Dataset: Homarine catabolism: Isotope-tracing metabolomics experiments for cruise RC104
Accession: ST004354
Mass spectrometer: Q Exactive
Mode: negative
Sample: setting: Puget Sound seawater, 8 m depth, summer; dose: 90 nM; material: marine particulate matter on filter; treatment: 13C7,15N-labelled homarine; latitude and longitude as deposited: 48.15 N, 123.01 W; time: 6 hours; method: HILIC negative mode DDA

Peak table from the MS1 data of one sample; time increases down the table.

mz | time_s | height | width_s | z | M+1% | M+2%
99.9689 | 679 | 6.2e4 | 62 | - | - | -
100.9698 | 679 | 4.7e4 | 47 | - | - | -
189.8798 | 679 | 3.2e4 | 21 | - | - | -
223.8152 | 679 | 3.1e4 | 15 | - | - | -
243.0984 | 679 | 3.1e4 | 15 | - | - | -
61.9980 | 679 | 2.7e4 | 30 | - | - | -
97.2156 | 679 | 2.6e4 | 15 | - | - | -
190.8442 | 679 | 2.0e4 | 32 | - | - | -
61.9780 | 679 | 1.6e4 | 59 | - | - | -
61.0208 | 679 | 1.6e4 | 21 | - | - | -
128.5139 | 679 | 1.5e4 | 8 | - | - | -
286.7647 | 679 | 1.3e4 | 12 | - | - | -
131.2757 | 679 | 1.2e4 | 9 | - | - | -
186.8819 | 680 | 1.1e5 | 22 | - | - | -
96.9624 | 680 | 6.9e4 | 70 | - | - | -
135.8829 | 680 | 3.9e4 | 11 | - | - | -
169.9164 | 680 | 3.1e4 | 31 | - | - | -
96.9506 | 680 | 2.7e4 | 21 | - | - | -
205.8491 | 680 | 1.7e4 | 10 | - | - | -
170.8809 | 680 | 1.7e4 | 36 | - | - | -
213.9009 | 680 | 1.3e4 | 7 | - | - | -
222.8144 | 681 | 9.4e4 | 17 | - | - | -
225.8122 | 681 | 5.6e4 | 18 | - | - | -
312.9083 | 681 | 2.7e4 | 20 | - | - | -
217.9297 | 681 | 2.5e4 | 12 | - | - | -
210.8396 | 681 | 2.4e4 | 26 | - | - | -
230.8030 | 681 | 2.2e4 | 19 | - | - | -
61.0364 | 681 | 1.7e4 | 34 | - | - | -
160.0508 | 681 | 1.3e4 | 12 | - | - | -
61.0168 | 683 | 8.0e4 | 8 | - | - | -
208.8424 | 683 | 6.2e4 | 26 | - | - | -
209.8432 | 683 | 2.0e4 | 12 | - | - | -
173.8283 | 683 | 1.8e4 | 29 | - | - | -
228.8719 | 683 | 1.4e4 | 11 | - | - | -
160.8426 | 684 | 5.7e4 | 16 | - | - | -
110.9333 | 684 | 4.2e4 | 15 | - | - | -
215.8593 | 684 | 2.3e4 | 27 | - | - | -
96.9862 | 684 | 2.2e4 | 15 | - | - | -
238.7921 | 684 | 1.9e4 | 16 | - | - | -
204.8569 | 684 | 1.8e4 | 12 | - | - | -
282.8023 | 684 | 1.4e4 | 13 | - | - | -
134.8935 | 685 | 1.1e5 | 53 | - | - | -
110.0348 | 685 | 3.3e4 | 11 | - | - | -
186.8905 | 685 | 2.6e4 | 27 | - | - | -
168.8837 | 685 | 2.0e4 | 23 | - | - | -
132.9520 | 685 | 1.6e4 | 13 | - | - | -
187.0609 | 685 | 1.2e4 | 10 | - | - | -
161.8414 | 687 | 5.3e4 | 14 | - | - | -
166.8340 | 687 | 5.2e4 | 22 | - | - | -
166.8357 | 687 | 4.3e4 | 17 | - | - | -
168.8312 | 687 | 3.7e4 | 9 | - | - | -
74.9606 | 687 | 2.8e4 | 26 | - | - | -
210.9312 | 687 | 2.3e4 | 12 | - | - | -
61.0257 | 687 | 1.6e4 | 20 | - | - | -
155.8647 | 687 | 1.3e4 | 7 | - | - | -
158.8457 | 688 | 7.7e4 | 11 | - | - | -
226.9066 | 688 | 4.4e4 | 7 | - | - | -
136.8906 | 688 | 4.3e4 | 43 | - | - | -
292.0722 | 688 | 3.8e4 | 14 | - | - | -
184.8934 | 688 | 3.1e4 | 10 | - | - | -
171.8312 | 688 | 3.0e4 | 6 | - | - | -
159.8442 | 688 | 2.5e4 | 11 | - | - | -
246.8702 | 688 | 2.5e4 | 7 | - | - | -
153.8676 | 688 | 2.4e4 | 29 | - | - | -
244.8730 | 688 | 2.1e4 | 9 | - | - | -
135.8936 | 688 | 1.9e4 | 25 | - | - | -
76.9577 | 688 | 1.8e4 | 10 | - | - | -
227.9073 | 688 | 1.5e4 | 5 | - | - | -
172.8293 | 689 | 9.3e4 | 10 | - | - | -
208.9405 | 689 | 4.5e4 | 8 | - | - | -
174.8282 | 689 | 4.5e4 | 9 | - | - | -
166.8322 | 689 | 4.0e4 | 10 | - | - | -
228.9038 | 689 | 4.0e4 | 10 | - | - | -
121.0283 | 689 | 3.6e4 | 10 | - | - | -
208.9085 | 689 | 1.4e4 | 9 | - | - | -
229.9048 | 689 | 1.3e4 | 7 | - | - | -
152.9467 | 690 | 6.7e4 | 9 | - | - | -
212.0943 | 690 | 5.6e4 | 29 | - | - | -
201.8014 | 690 | 4.3e4 | 9 | - | - | -
193.8150 | 690 | 3.6e4 | 5 | - | - | -
151.9503 | 690 | 3.2e4 | 9 | - | - | -
172.8312 | 690 | 2.8e4 | 17 | - | - | -
166.9270 | 690 | 2.8e4 | 18 | - | - | -
61.9981 | 690 | 2.4e4 | 9 | - | - | -
190.9421 | 690 | 2.3e4 | 6 | - | - | -
224.9180 | 690 | 1.9e4 | 6 | - | - | -
168.9243 | 690 | 1.8e4 | 9 | - | - | -
176.8252 | 690 | 1.6e4 | 9 | - | - | -
211.2787 | 691 | 3.2e4 | 24 | - | - | -
318.0957 | 691 | 2.8e4 | 11 | - | - | -
210.9379 | 691 | 2.6e4 | 9 | - | - | -
88.0391 | 693 | 1.0e5 | 22 | - | - | -
129.0181 | 693 | 6.4e4 | 21 | - | - | -
159.0667 | 693 | 2.7e4 | 10 | - | - | -
90.0084 | 693 | 2.3e4 | 17 | - | - | -
140.9181 | 693 | 1.6e4 | 41 | - | - | -
157.0608 | 693 | 1.3e4 | 17 | - | - | -
239.1397 | 693 | 1.3e4 | 35 | - | - | -
95.9789 | 694 | 1.1e5 | 78 | - | - | -
172.9570 | 694 | 2.5e4 | 11 | - | - | -
79.9560 | 694 | 1.4e4 | 15 | - | - | -
96.9761 | 696 | 6.7e4 | 34 | - | - | -
134.9594 | 696 | 4.6e4 | 72 | - | - | -
85.0282 | 696 | 3.6e4 | 35 | - | - | -
198.9554 | 696 | 2.8e4 | 10 | - | - | -
163.9864 | 696 | 2.3e4 | 14 | - | - | -
263.9115 | 696 | 1.7e4 | 42 | - | - | -
155.9993 | 697 | 5.4e4 | 140 | - | - | -
157.9969 | 697 | 1.6e4 | 20 | - | - | -
152.9702 | 697 | 1.4e4 | 25 | - | - | -
199.1695 | 697 | 1.2e4 | 8 | - | - | -
95.9748 | 698 | 6.4e4 | 18 | - | - | -
212.0187 | 698 | 2.7e4 | 11 | - | - | -
114.9005 | 698 | 2.3e4 | 43 | - | - | -
103.9189 | 698 | 1.7e4 | 20 | - | - | -
250.9219 | 698 | 1.5e4 | 7 | - | - | -
154.0864 | 698 | 1.2e4 | 29 | - | - | -
61.0008 | 699 | 8.8e4 | 11 | - | - | -
138.9696 | 699 | 2.0e4 | 20 | - | - | -
116.0191 | 702 | 1.5e4 | 16 | - | - | -
296.8975 | 702 | 1.2e4 | 21 | - | - | -
61.0167 | 704 | 4.5e4 | 11 | - | - | -
93.0081 | 704 | 2.9e4 | 13 | - | - | -
220.9440 | 704 | 1.7e4 | 49 | - | - | -
255.9228 | 704 | 1.5e4 | 38 | - | - | -
119.0602 | 704 | 1.5e4 | 12 | - | - | -
212.2364 | 704 | 1.4e4 | 24 | - | - | -
211.0665 | 704 | 1.2e4 | 8 | - | - | -
128.0341 | 705 | 3.5e4 | 27 | - | - | -
284.2674 | 705 | 1.9e4 | 68 | - | - | -
302.9211 | 705 | 1.7e4 | 40 | - | - | -
142.9161 | 705 | 1.4e4 | 73 | - | - | -
242.9328 | 705 | 1.4e4 | 12 | - | - | -
61.1150 | 706 | 7.8e4 | 6 | - | - | -
121.0283 | 706 | 6.7e4 | 20 | - | - | -
185.0410 | 706 | 3.3e4 | 19 | - | - | -
300.9237 | 706 | 2.5e4 | 25 | - | - | -
173.0446 | 706 | 2.2e4 | 30 | - | - | -
267.0720 | 706 | 2.1e4 | 22 | - | - | -
250.9626 | 706 | 1.5e4 | 37 | - | - | -
211.2788 | 708 | 4.2e4 | 13 | - | - | -
175.0614 | 708 | 2.3e4 | 30 | - | - | -
150.0775 | 708 | 1.7e4 | 13 | - | - | -
243.0178 | 708 | 1.5e4 | 10 | - | - | -
117.0194 | 708 | 1.5e4 | 16 | - | - | -
123.0188 | 708 | 1.3e4 | 14 | - | - | -
94.9556 | 709 | 4.9e4 | 35 | - | - | -
191.0553 | 709 | 2.9e4 | 6 | - | - | -
256.4231 | 709 | 1.9e4 | 8 | - | - | -
178.8143 | 709 | 1.4e4 | 29 | - | - | -
143.0703 | 709 | 1.2e4 | 44 | - | - | -
216.0757 | 709 | 1.2e4 | 9 | - | - | -
127.0501 | 710 | 3.4e4 | 19 | - | - | -
168.0143 | 710 | 2.7e4 | 16 | - | - | -
90.0084 | 710 | 2.6e4 | 10 | - | - | -
248.9650 | 710 | 2.4e4 | 25 | - | - | -
208.9492 | 710 | 2.3e4 | 23 | - | - | -
157.0001 | 710 | 1.5e4 | 60 | - | - | -
61.0255 | 710 | 1.2e4 | 19 | - | - | -
145.0509 | 711 | 8.7e4 | 15 | - | - | -
82.0285 | 711 | 6.2e4 | 18 | - | - | -
131.0351 | 711 | 5.9e4 | 17 | - | - | -
65.0132 | 711 | 5.5e4 | 5 | - | - | -
134.0348 | 711 | 5.4e4 | 13 | - | - | -
97.0394 | 711 | 2.9e4 | 6 | - | - | -
159.0665 | 711 | 2.6e4 | 9 | - | - | -
162.0663 | 711 | 2.5e4 | 8 | - | - | -
82.9528 | 711 | 2.0e4 | 54 | - | - | -
151.0746 | 711 | 1.8e4 | 12 | - | - | -
172.0620 | 711 | 1.5e4 | 15 | - | - | -
139.0502 | 711 | 1.4e4 | 26 | - | - | -
157.0106 | 711 | 1.4e4 | 45 | - | - | -
276.9419 | 711 | 1.4e4 | 16 | - | - | -
80.0104 | 713 | 2.4e4 | 27 | - | - | -
141.0003 | 714 | 5.8e4 | 37 | - | - | -
131.0449 | 714 | 1.6e4 | 7 | - | - | -
212.0168 | 715 | 3.1e4 | 47 | - | - | -
136.8619 | 715 | 2.8e4 | 20 | - | - | -
256.9217 | 715 | 1.7e4 | 25 | - | - | -
340.9162 | 715 | 1.6e4 | 47 | - | - | -
290.9553 | 715 | 1.3e4 | 23 | - | - | -
211.2785 | 717 | 3.3e4 | 8 | - | - | -
146.0236 | 717 | 2.3e4 | 27 | - | - | -
212.1230 | 717 | 1.3e4 | 12 | - | - | -
208.9492 | 718 | 2.7e4 | 13 | - | - | -
90.9322 | 718 | 2.2e4 | 79 | - | - | -
129.0545 | 718 | 1.4e4 | 54 | - | - | -
61.0166 | 720 | 4.3e4 | 17 | - | - | -
61.0364 | 720 | 1.7e4 | 11 | - | - | -
341.1085 | 721 | 8.7e4 | 18 | 1 | 17 | -
108.0191 | 721 | 2.6e4 | 22 | - | - | -
244.9250 | 721 | 1.3e4 | 24 | - | - | -
148.0505 | 722 | 5.9e4 | 23 | - | - | -
131.0450 | 722 | 3.1e4 | 9 | - | - | -
258.9439 | 722 | 2.1e4 | 45 | - | - | -
133.0589 | 722 | 2.1e4 | 8 | - | - | -
116.0242 | 722 | 1.7e4 | 8 | - | - | -
110.0428 | 722 | 1.7e4 | 12 | - | - | -
230.9542 | 722 | 1.6e4 | 46 | - | - | -
76.9967 | 722 | 1.5e4 | 41 | - | - | -
